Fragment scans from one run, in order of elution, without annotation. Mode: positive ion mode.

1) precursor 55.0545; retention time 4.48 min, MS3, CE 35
53.9180 : 999

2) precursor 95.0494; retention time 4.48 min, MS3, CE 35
95.0493 : 835
80.4643 : 57
77.0388 : 999
71.4436 : 68
67.0546 : 61
51.0230 : 156

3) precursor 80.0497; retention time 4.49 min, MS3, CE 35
80.0496 : 999
62.8102 : 70
53.0389 : 102

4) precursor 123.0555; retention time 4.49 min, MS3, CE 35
123.0553 : 667
80.0500 : 999
64.1592 : 523

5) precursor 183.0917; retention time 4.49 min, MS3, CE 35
183.0917 : 999
178.2921 : 28
160.8133 : 13
153.4205 : 11
148.1778 : 28
142.0647 : 20
115.0539 : 24
103.8884 : 11
70.6126 : 12

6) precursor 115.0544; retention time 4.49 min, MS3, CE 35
115.0542 : 999
113.0398 : 67
89.0386 : 124
65.9082 : 61

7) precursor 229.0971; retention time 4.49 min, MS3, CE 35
183.0913 : 697
178.2760 : 799
150.2321 : 658
148.1787 : 999

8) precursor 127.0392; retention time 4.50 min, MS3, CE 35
127.0389 : 999
114.4352 : 29
110.1371 : 34
109.0295 : 72
89.8977 : 29
53.0390 : 99

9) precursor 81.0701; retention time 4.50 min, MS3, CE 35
81.0704 : 534
79.0545 : 639
53.0389 : 999

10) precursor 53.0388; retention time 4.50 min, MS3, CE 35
53.0392 : 999
51.0232 : 968

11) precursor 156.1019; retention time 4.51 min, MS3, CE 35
154.4275 : 746
153.1885 : 623
152.4348 : 659
152.1310 : 543
150.4570 : 589
148.1713 : 999
146.0254 : 673
130.3910 : 736
127.0945 : 619
126.8696 : 574
125.6109 : 835
116.9394 : 629
115.2574 : 607
111.3428 : 683
107.0383 : 773
104.9766 : 730
99.6650 : 630
84.0743 : 712
72.9715 : 597
71.0018 : 519
70.3675 : 601
67.0453 : 601
66.9232 : 801
66.3744 : 609
64.2948 : 670
63.1444 : 631
59.8301 : 624
59.6485 : 602
53.5125 : 605

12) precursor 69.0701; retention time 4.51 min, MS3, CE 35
67.0381 : 796
65.6684 : 728
64.9367 : 819
62.5820 : 811
61.5308 : 999
61.0208 : 709
60.8468 : 834
58.8486 : 806
56.3297 : 739
56.0658 : 805
54.9213 : 690
50.7874 : 665

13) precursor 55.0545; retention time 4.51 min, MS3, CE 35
51.5965 : 999
50.6673 : 839

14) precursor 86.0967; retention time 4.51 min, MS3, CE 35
81.7890 : 900
65.5353 : 915
54.1934 : 999

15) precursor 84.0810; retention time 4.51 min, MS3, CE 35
84.0807 : 999
74.3832 : 365
73.8710 : 357
72.6853 : 528
69.3966 : 355
69.2969 : 458
66.4030 : 390
57.5117 : 360
56.0496 : 499
55.6239 : 436
51.7244 : 389
50.8838 : 428

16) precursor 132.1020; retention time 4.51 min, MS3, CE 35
124.7619 : 800
107.2773 : 817
106.1534 : 921
106.0006 : 817
98.9317 : 893
93.9141 : 913
93.2305 : 846
87.6914 : 867
87.2386 : 841
86.8446 : 862
84.7021 : 796
83.6724 : 914
81.9346 : 766
77.4584 : 819
72.5755 : 843
67.9670 : 999
66.2419 : 842
63.7869 : 838
60.4275 : 795
57.2276 : 865
50.8356 : 792

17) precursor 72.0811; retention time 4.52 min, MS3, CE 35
72.0810 : 999
70.0657 : 178
57.0575 : 269
56.0499 : 138
55.0547 : 172

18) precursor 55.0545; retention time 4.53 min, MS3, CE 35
52.4637 : 853
50.4300 : 999

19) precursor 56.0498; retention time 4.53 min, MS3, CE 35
51.2611 : 886
51.2247 : 800
50.2695 : 999

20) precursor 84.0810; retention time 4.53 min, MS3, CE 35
84.0810 : 999
82.0657 : 86
56.0497 : 383
55.0544 : 48

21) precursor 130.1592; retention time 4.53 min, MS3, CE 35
79.6386 : 909
54.3118 : 999

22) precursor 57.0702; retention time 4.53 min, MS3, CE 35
54.7678 : 775
54.1219 : 948
52.1180 : 874
51.7064 : 999

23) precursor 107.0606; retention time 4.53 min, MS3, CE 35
107.0613 : 348
86.4909 : 75
80.0496 : 999
53.0390 : 266
50.0565 : 57

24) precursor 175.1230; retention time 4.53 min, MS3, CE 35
148.1770 : 226
119.0606 : 281
107.0599 : 999
100.1394 : 148
69.0702 : 947
66.1057 : 176

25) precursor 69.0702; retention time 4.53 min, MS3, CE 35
65.8941 : 971
63.1850 : 850
59.9452 : 750
58.0267 : 999
57.9677 : 818
56.7570 : 829
56.0746 : 778
55.8175 : 717
55.2461 : 784
51.2475 : 921

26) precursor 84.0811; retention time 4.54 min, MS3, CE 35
84.0810 : 999
82.0655 : 69
60.7010 : 20
56.0498 : 361
55.0544 : 63
50.4703 : 18

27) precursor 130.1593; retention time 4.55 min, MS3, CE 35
84.0812 : 869
70.2033 : 999

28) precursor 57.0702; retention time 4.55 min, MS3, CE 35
56.5938 : 999

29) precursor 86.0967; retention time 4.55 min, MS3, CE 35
61.6002 : 999

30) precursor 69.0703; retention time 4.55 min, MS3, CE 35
64.0560 : 993
50.4586 : 999

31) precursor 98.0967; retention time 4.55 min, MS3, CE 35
98.0968 : 999
74.8372 : 129
73.6611 : 152
70.9375 : 132
70.0654 : 439

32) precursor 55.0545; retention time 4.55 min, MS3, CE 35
50.0248 : 999

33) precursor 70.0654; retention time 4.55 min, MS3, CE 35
70.0655 : 999
56.0222 : 733

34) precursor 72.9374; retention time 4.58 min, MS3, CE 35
72.9373 : 999
55.9349 : 584

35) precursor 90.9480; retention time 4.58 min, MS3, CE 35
82.9197 : 734
72.9375 : 999
63.6320 : 656

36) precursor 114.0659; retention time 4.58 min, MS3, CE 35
103.0338 : 990
75.9277 : 930
56.6438 : 999

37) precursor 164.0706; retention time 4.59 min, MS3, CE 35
164.0709 : 999
148.1680 : 96
146.0608 : 337
128.0495 : 397
122.0610 : 159
118.0653 : 92
75.9715 : 86
63.0012 : 74

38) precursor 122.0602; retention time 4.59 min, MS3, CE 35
122.0603 : 999
95.0495 : 177
94.0652 : 411
77.0391 : 229
75.9691 : 75
67.0553 : 85

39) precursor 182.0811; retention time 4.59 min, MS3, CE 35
178.2785 : 999
174.7951 : 348
148.1825 : 563
122.0605 : 476
60.1323 : 290
52.0289 : 336

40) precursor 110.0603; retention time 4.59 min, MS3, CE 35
110.0607 : 999
90.5894 : 258

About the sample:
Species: Homo sapiens
Instrument: Thermo Fusion Tribrid Orbitrap
Run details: material: feces; extract: 80% methanol with 0.1% formic acid; treatment: defined diet; chromatography: Reversed phase; BEH C18 column (2.1 × 100 mm, 1.7 µm particle size; )
Title: Global profiling for human feces
